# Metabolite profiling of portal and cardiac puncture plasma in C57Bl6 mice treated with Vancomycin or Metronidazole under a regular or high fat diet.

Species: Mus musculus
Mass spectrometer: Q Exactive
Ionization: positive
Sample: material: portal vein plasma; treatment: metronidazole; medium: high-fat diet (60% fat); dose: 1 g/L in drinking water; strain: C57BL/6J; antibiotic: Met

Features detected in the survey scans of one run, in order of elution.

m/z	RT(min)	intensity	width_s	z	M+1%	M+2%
200.091	2.53	2.2e5	21	-	-	-
74.096	2.54	8.9e5	4	-	-	-
235.168	2.55	4.8e5	14	-	-	-
188.127	2.55	3.6e5	11	-	-	-
332.252	2.55	6.6e5	18	-	-	-
251.184	2.56	6.8e5	13	-	-	-
269.184	2.58	4.1e5	22	-	-	-
82.052	2.58	1.9e5	2	-	-	-
172.062	2.58	1.3e6	3	-	-	-
135.080	2.58	1.9e5	15	-	-	-
172.061	2.59	5.5e5	4	-	-	-
133.105	2.59	1.8e5	16	-	-	-
442.057	2.59	1.7e5	40	-	-	-
172.053	2.59	1.7e5	3	-	-	-
82.052	2.59	2.8e5	1	-	-	-
463.853	2.59	1.9e5	9	-	-	-
272.184	2.59	1.7e5	12	-	-	-
177.090	2.60	8.6e5	8	-	-	-
86.096	2.60	6.3e5	6	-	-	-
260.184	2.60	2.3e5	11	-	-	-
167.154	2.60	1.7e5	2	-	-	-
74.096	2.61	9.6e5	6	-	-	-
391.147	2.62	1.8e5	17	-	-	-
288.079	2.62	1.6e5	8	-	-	-
319.126	2.62	3.5e5	15	-	-	-
501.051	2.62	2.6e5	15	-	-	-
461.855	2.62	1.6e5	10	-	-	-
173.068	2.63	2.6e6	11	-	-	-
247.053	2.63	8.6e5	9	-	-	-
340.045	2.63	4.4e5	55	-	-	-
82.052	2.63	2.5e5	2	-	-	-
446.051	2.63	3.8e5	56	-	-	-
285.045	2.63	2.0e5	54	-	-	-
117.090	2.63	2.0e5	13	-	-	-
158.092	2.63	1.1e6	11	1	7	-
179.127	2.63	5.9e5	14	-	-	-
349.234	2.63	2.0e5	9	-	-	-
83.060	2.64	2.7e5	39	-	-	-
228.052	2.64	2.2e5	11	-	-	-
128.106	2.64	3.4e5	12	-	-	-
142.097	2.64	2.9e5	4	-	-	-
82.052	2.64	2.8e5	2	-	-	-
174.074	2.65	1.4e6	11	1	7	-
223.025	2.66	5.3e5	16	-	-	-
156.076	2.66	4.2e5	12	-	-	-
86.096	2.66	3.8e5	1	-	-	-
196.153	2.66	1.7e5	14	-	-	-
370.352	2.66	1.7e5	7	-	-	-
301.002	2.66	1.7e5	4	-	-	-
186.086	2.67	7.7e5	11	1	8	-
142.097	2.67	2.9e5	6	-	-	-
391.051	2.67	1.7e5	37	-	-	-
135.101	2.68	3.8e5	84	-	-	-
499.054	2.68	3.6e5	44	-	-	-
174.071	2.68	1.8e5	9	-	-	-
299.147	2.68	2.2e5	11	-	-	-
179.039	2.68	1.7e5	53	-	-	-
193.142	2.68	9.8e5	14	-	-	-
151.005	2.68	5.6e5	17	-	-	-
200.127	2.68	4.5e5	11	-	-	-
194.080	2.68	4.2e5	11	-	-	-
717.055	2.68	2.9e5	55	-	-	-
228.158	2.68	2.7e5	12	-	-	-
784.658	2.68	2.2e5	7	1	54	-
177.042	2.68	1.7e5	36	-	-	-
444.054	2.69	3.3e5	55	-	-	-
82.052	2.69	2.2e5	3	-	-	-
197.189	2.69	1.8e5	16	-	-	-
295.046	2.69	1.7e5	16	-	-	-
709.067	2.69	3.0e5	53	-	-	-
713.061	2.70	5.8e5	55	1	13	86
144.981	2.70	2.0e5	1	-	-	-
390.246	2.70	7.5e5	17	-	-	-
172.081	2.70	5.4e5	3	-	-	-
711.063	2.70	5.1e5	54	-	-	-
250.986	2.70	3.5e5	54	-	-	-
172.079	2.71	1.0e6	5	-	-	-
113.034	2.71	8.0e5	11	-	-	-
179.178	2.71	1.6e5	16	-	-	-
187.125	2.71	1.6e5	26	-	-	-
497.057	2.72	2.3e5	49	-	-	-
355.209	2.72	1.7e5	18	-	-	-
161.080	2.72	1.6e5	14	-	-	-
448.048	2.73	2.6e5	55	-	-	-
244.062	2.73	2.4e5	45	-	-	-
219.075	2.73	3.1e5	12	1	14	-
186.111	2.73	2.4e5	14	-	-	-
391.249	2.74	1.8e5	15	-	-	-
174.111	2.75	5.1e5	14	-	-	-
259.187	2.77	3.4e5	10	-	-	-
189.061	2.77	2.3e5	33	-	-	-
74.060	2.78	4.6e5	4	-	-	-
128.053	2.78	4.3e5	19	-	-	-
233.091	2.79	3.4e5	13	-	-	-
243.096	2.80	7.9e5	20	-	-	-
74.060	2.80	5.1e5	7	-	-	-
74.096	2.80	9.2e5	5	-	-	-
79.021	2.80	4.4e5	30	-	-	-
342.042	2.80	1.9e5	54	-	-	-
263.104	2.81	3.7e5	16	1	15	-
229.096	2.81	2.3e5	15	-	-	-
144.981	2.82	3.0e5	2	-	-	-
237.168	2.82	3.0e5	19	-	-	-
294.139	2.82	1.9e5	18	-	-	-
146.979	2.82	1.7e5	2	-	-	-
165.111	2.83	3.3e5	17	-	-	-
217.055	2.83	8.5e5	19	-	-	-
248.109	2.83	5.1e5	15	-	-	-
181.052	2.85	1.1e6	18	-	-	-
292.163	2.85	2.9e5	14	-	-	-
205.096	2.85	2.0e5	15	-	-	-
201.101	2.86	2.4e5	14	-	-	-
174.050	2.86	6.9e5	18	-	-	-
700.566	2.87	1.7e5	17	-	-	-
172.096	2.90	2.2e5	13	1	11	-
137.070	2.91	6.3e5	10	-	-	-
117.054	2.92	6.4e5	7	-	-	-
337.173	2.93	3.0e5	20	1	21	-
74.096	2.96	8.2e5	1	-	-	-
99.043	2.96	4.5e5	21	-	-	-
117.054	2.97	8.0e5	3	-	-	-
81.033	3.00	4.3e5	20	-	-	-
405.265	3.00	2.0e5	18	-	-	-
160.132	3.00	1.9e5	17	-	-	-
336.051	3.01	2.7e5	55	-	-	-
262.036	3.01	1.8e5	10	-	-	-
172.071	3.02	1.9e6	3	-	-	-
91.021	3.02	1.9e5	12	-	-	-
404.261	3.03	9.1e5	19	-	-	-
229.080	3.04	1.7e5	19	-	-	-
348.125	3.04	2.9e5	18	-	-	-
245.075	3.05	1.3e6	21	-	-	-
97.039	3.05	5.3e5	14	-	-	-
338.048	3.05	5.0e5	55	-	-	-
347.121	3.06	1.6e6	18	-	-	-
194.101	3.06	2.6e5	17	1	10	-
144.981	3.07	2.9e5	1	-	-	-
146.980	3.07	1.9e5	1	-	-	-
111.055	3.08	6.2e5	2	-	-	-
374.274	3.09	3.1e5	19	-	-	-
128.045	3.09	2.5e5	17	-	-	-
356.264	3.09	2.3e5	19	-	-	-
428.325	3.09	2.1e5	20	-	-	-
114.037	3.11	3.2e5	21	-	-	-
203.076	3.11	2.7e5	16	-	-	-
214.084	3.11	1.8e5	3	-	-	-
111.055	3.12	8.4e5	3	-	-	-
74.096	3.12	7.6e5	1	-	-	-
74.096	3.13	8.4e5	1	-	-	-
270.187	3.14	2.2e5	17	1	14	-
111.055	3.14	7.8e5	2	1	7	-
230.137	3.15	4.4e5	12	-	-	-
117.054	3.15	6.0e5	7	-	-	-
76.272	3.15	4.4e5	20	-	-	-
76.271	3.15	3.1e5	16	-	-	-
111.055	3.16	7.6e5	1	-	-	-
286.210	3.16	2.6e6	18	1	15	-
269.184	3.16	1.4e6	18	-	-	-
373.271	3.16	1.2e6	19	-	-	-
355.260	3.16	8.3e5	20	-	-	-
212.163	3.16	7.8e5	17	1	13	-
131.117	3.16	6.3e5	17	1	9	-
208.096	3.16	4.5e5	12	-	-	-
86.096	3.16	3.2e5	14	-	-	-
331.268	3.16	2.7e5	18	-	-	-
454.350	3.16	2.3e5	18	-	-	-
251.101	3.17	8.2e5	11	1	13	-
160.096	3.17	5.7e5	14	1	10	-
74.096	3.18	8.2e5	3	-	-	-
100.075	3.18	4.6e5	22	-	-	-
194.047	3.19	4.9e5	8	-	-	-
182.080	3.19	3.2e5	8	1	10	-
136.075	3.19	1.8e5	8	-	-	-
224.090	3.20	1.7e6	8	1	12	-
79.021	3.20	4.0e5	3	-	-	-
86.096	3.20	3.3e5	4	-	-	-
689.472	3.20	2.2e5	23	-	-	-
76.272	3.21	4.8e5	8	-	-	-
223.153	3.21	6.0e5	21	-	-	-
178.085	3.21	3.4e5	8	-	-	-
708.445	3.21	2.6e5	20	-	-	-
668.453	3.22	3.5e5	24	-	-	-
111.055	3.22	5.7e5	4	-	-	-
172.071	3.23	7.8e5	16	-	-	-
292.171	3.23	2.8e5	18	-	-	-
291.168	3.25	1.6e6	18	-	-	-
688.469	3.25	1.2e6	29	-	-	-
76.272	3.25	5.1e5	6	-	-	-
76.384	3.25	1.9e5	24	-	-	-
685.168	3.27	1.2e6	15	1	42	-
731.521	3.27	4.4e5	14	-	-	-
688.169	3.27	1.7e5	15	-	-	-
74.351	3.28	2.8e5	2	-	-	-
86.096	3.28	2.0e5	4	-	-	-
687.166	3.28	4.1e5	15	-	-	-
732.524	3.28	1.8e5	14	-	-	-
146.080	3.30	2.5e5	19	-	-	-
74.351	3.30	3.2e5	2	-	-	-
74.350	3.30	2.3e5	2	-	-	-
76.272	3.32	3.9e5	7	-	-	-
144.981	3.33	2.9e5	10	-	-	-
146.979	3.33	1.6e5	10	-	-	-
633.170	3.34	1.1e6	12	1	27	5
74.351	3.34	4.0e5	3	-	-	-
667.179	3.34	7.0e5	12	-	-	-
665.164	3.34	4.4e5	8	1	37	-
673.176	3.34	3.1e5	12	1	16	-
612.248	3.34	1.6e5	8	-	-	-
649.169	3.35	2.8e5	7	-	-	-
658.201	3.35	2.6e5	9	1	23	-
648.161	3.36	2.6e5	9	-	-	-
678.170	3.36	2.0e5	9	1	37	-
656.125	3.36	1.8e5	11	-	-	-
619.158	3.36	3.0e5	10	-	-	-
199.143	3.37	1.1e6	15	-	-	-
614.176	3.37	1.1e6	10	1	35	-
657.198	3.37	5.6e5	9	-	-	-
611.245	3.37	4.0e5	11	-	-	-
651.138	3.37	3.1e5	16	-	-	-
682.120	3.37	1.8e5	20	1	62	-
716.125	3.37	1.7e5	7	-	-	-
632.166	3.37	2.5e6	12	-	-	-
652.149	3.37	2.0e6	12	1	35	25
668.143	3.37	1.8e6	14	1	31	26
684.138	3.37	6.5e5	8	1	35	32
700.132	3.37	6.3e5	10	1	43	30
631.158	3.37	5.3e5	12	-	-	-
74.351	3.37	4.4e5	3	-	-	-
654.126	3.37	3.4e5	13	1	41	-
774.214	3.37	3.1e5	8	-	-	-
74.350	3.37	2.9e5	1	-	-	-
125.090	3.37	2.7e5	12	-	-	-
668.181	3.37	2.5e5	12	-	-	-
74.351	3.39	3.8e5	4	-	-	-
74.096	3.40	5.4e5	6	-	-	-
165.111	3.42	4.6e5	19	-	-	-
698.208	3.42	2.1e5	11	-	-	-
667.135	3.43	1.9e6	14	-	-	-
674.129	3.43	1.9e5	11	1	40	-
190.052	3.43	1.8e5	14	-	-	-
74.096	3.44	6.2e5	2	-	-	-
697.205	3.44	4.3e5	17	-	-	-
74.060	3.45	2.2e5	14	-	-	-
666.126	3.47	4.6e5	12	-	-	-
669.130	3.47	4.5e5	11	-	-	-
703.134	3.48	6.0e5	7	1	40	-
702.103	3.48	2.2e5	7	-	-	-
114.091	3.50	2.8e5	111	-	-	-
650.132	3.50	4.4e5	7	-	-	-
705.131	3.50	3.8e5	8	-	-	-
686.108	3.50	1.7e5	7	-	-	-
144.065	3.52	1.9e5	13	-	-	-
701.095	3.52	1.9e5	6	-	-	-
223.987	3.52	3.8e5	53	-	-	-
208.063	3.53	7.5e5	11	1	9	6
114.054	3.57	2.2e5	14	-	-	-
132.065	3.57	1.9e5	14	-	-	-
211.070	3.57	1.7e5	15	-	-	-
211.188	3.60	8.7e5	14	1	12	-
181.032	3.60	1.8e5	11	-	-	-
281.194	3.61	2.2e5	20	-	-	-
176.037	3.61	1.2e6	2	-	-	-
231.071	3.61	7.1e5	15	1	8	-
188.066	3.61	4.7e5	15	-	-	-
79.021	3.61	4.1e5	69	-	-	-
254.100	3.61	2.8e5	13	1	13	-
116.045	3.62	1.4e6	13	1	4	-
86.096	3.63	2.1e5	4	-	-	-
130.060	3.64	3.0e5	33	-	-	-
121.067	3.65	2.2e5	12	-	-	-
240.034	3.66	1.9e6	12	-	-	-
176.037	3.66	1.8e6	3	1	4	5
129.065	3.66	9.1e5	5	-	-	-
74.096	3.66	8.4e5	14	-	-	-
115.050	3.66	4.8e5	16	-	-	-
250.986	3.66	3.2e5	55	-	-	-
162.021	3.66	2.8e5	12	-	-	-
310.145	3.66	2.1e5	10	-	-	-
242.030	3.66	1.8e5	11	-	-	-
256.029	3.66	1.7e5	13	-	-	-
216.122	3.69	2.1e5	13	-	-	-
176.037	3.69	1.8e6	7	-	-	-
247.091	3.69	7.6e5	17	1	10	-
222.024	3.69	2.2e5	11	-	-	-
74.096	3.70	7.7e5	2	-	-	-
123.050	3.70	1.9e5	4	-	-	-
147.076	3.70	1.1e6	14	-	-	-
726.141	3.70	3.0e5	11	-	-	-
129.065	3.71	9.4e5	2	-	-	-
134.026	3.71	5.3e5	12	-	-	-
224.040	3.71	2.7e5	11	-	-	-
123.050	3.71	2.2e5	4	-	-	-
214.084	3.71	1.7e5	2	-	-	-
193.087	3.71	5.1e5	10	1	9	-
226.142	3.72	8.1e5	14	1	14	-
210.113	3.73	6.5e5	10	1	9	-
209.117	3.73	1.8e5	11	-	-	-
314.085	3.73	8.2e5	13	-	-	-
313.089	3.73	4.1e5	12	-	-	-
529.357	3.74	1.6e5	11	1	35	-
124.052	3.75	2.5e5	10	-	-	-
330.134	3.75	1.6e5	12	-	-	-
130.049	3.77	1.5e6	12	-	-	-
129.065	3.77	1.0e6	4	-	-	-
185.127	3.78	6.1e5	12	-	-	-
263.104	3.78	1.7e5	13	-	-	-
159.076	3.81	3.6e5	13	-	-	-
238.142	3.81	3.0e5	11	-	-	-
209.137	3.81	8.6e5	15	-	-	-
162.075	3.81	1.6e5	14	-	-	-
173.077	3.83	1.8e5	14	-	-	-
175.086	3.84	2.2e6	2	-	-	-
132.065	3.84	1.8e5	11	-	-	-
130.049	3.85	9.5e5	3	-	-	-
230.101	3.89	4.2e5	12	1	12	-
133.085	3.89	2.7e5	19	-	-	-
89.059	3.89	2.3e5	20	-	-	-
168.122	3.91	7.4e5	16	-	-	-
162.054	3.91	3.2e5	12	1	12	-
369.349	3.92	1.7e5	11	-	-	-
86.060	3.94	2.2e5	9	-	-	-
498.285	3.96	6.9e5	13	1	30	-
480.275	3.96	5.9e5	12	1	30	5
448.334	3.99	1.8e5	14	-	-	-
139.049	4.01	8.2e5	10	-	-	-
146.059	4.01	2.1e6	9	1	10	-
755.553	4.01	2.6e5	12	1	50	-
267.178	4.02	5.1e5	13	-	-	-
284.205	4.02	2.2e5	13	-	-	-
121.039	4.03	3.2e5	10	-	-	-
250.092	4.06	2.1e5	12	-	-	-
107.052	4.07	2.3e5	11	-	-	-
153.090	4.07	2.3e5	7	-	-	-
183.075	4.08	3.7e5	9	1	9	-
171.101	4.08	3.4e5	7	1	10	-
188.073	4.11	6.4e5	19	1	9	-
194.047	4.11	5.8e5	7	1	6	-
214.179	4.11	4.2e5	8	-	-	-
342.246	4.11	2.6e5	11	-	-	-
697.205	4.11	2.5e5	9	1	56	-
147.050	4.11	2.3e5	12	-	-	-
679.121	4.12	2.6e5	6	1	47	37
474.840	4.12	2.5e5	9	-	-	-
190.106	4.12	2.1e5	8	-	-	-
225.158	4.12	1.8e5	7	-	-	-
669.175	4.12	7.0e5	8	1	44	-
74.096	4.13	1.4e6	26	-	-	-
116.053	4.13	1.1e6	2	-	-	-
130.049	4.13	7.0e5	28	-	-	-
175.070	4.13	4.3e5	10	-	-	-
189.061	4.13	4.2e5	11	-	-	-
147.076	4.13	3.9e5	8	-	-	-
146.055	4.13	3.5e5	7	-	-	-
134.057	4.13	3.4e5	6	-	-	-
155.042	4.13	3.0e5	6	-	-	-
135.064	4.13	3.0e5	7	-	-	-
104.045	4.13	2.6e5	9	-	-	-
232.189	4.13	2.4e5	6	-	-	-
719.052	4.13	3.6e5	45	-	-	-
664.156	4.13	3.1e5	5	1	49	-
369.349	4.13	2.4e5	3	-	-	-
228.194	4.13	1.9e5	9	-	-	-
480.790	4.13	7.7e5	6	1	12	103
484.785	4.13	2.5e5	6	-	-	-
178.118	4.13	2.1e5	6	-	-	-
73.039	4.13	1.9e5	6	-	-	-
700.131	4.13	1.8e5	5	1	40	-
652.149	4.13	1.6e5	8	1	54	-
616.171	4.14	8.4e5	10	1	39	10
194.065	4.14	8.1e5	9	-	-	-
267.057	4.14	8.0e5	7	-	-	-
717.158	4.14	4.4e5	5	1	45	-
503.866	4.14	3.9e5	9	1	14	97
441.327	4.14	3.1e5	13	1	17	-
202.070	4.14	2.8e5	17	-	-	-
121.031	4.14	1.7e5	16	-	-	-
478.792	4.14	3.1e5	6	-	-	-
503.048	4.14	2.4e5	44	-	-	-
473.836	4.15	2.4e6	9	-	-	-
283.173	4.15	2.6e5	69	-	-	-
479.830	4.15	2.3e6	9	1	9	-
470.348	4.15	3.0e5	11	-	-	-
275.183	4.15	2.6e5	1	-	-	-
441.828	4.15	1.8e5	10	-	-	-
116.047	4.16	1.8e5	4	-	-	-
495.060	4.17	2.0e5	36	-	-	-
177.038	4.17	1.9e5	9	-	-	-
130.158	4.18	9.0e5	10	-	-	-
159.028	4.18	4.5e5	11	-	-	-
470.849	4.19	1.8e5	12	-	-	-
499.054	4.19	7.9e5	40	-	-	-
497.057	4.19	5.4e5	44	-	-	-
501.051	4.19	5.1e5	36	-	-	-
214.084	4.20	1.8e5	9	-	-	-
141.017	4.21	1.5e6	6	1	7	-
144.065	4.21	2.6e5	17	-	-	-
499.368	4.21	2.1e5	10	-	-	-
204.086	4.21	3.9e5	12	-	-	-
450.045	4.21	2.7e5	44	-	-	-
158.080	4.22	3.0e5	8	1	12	-
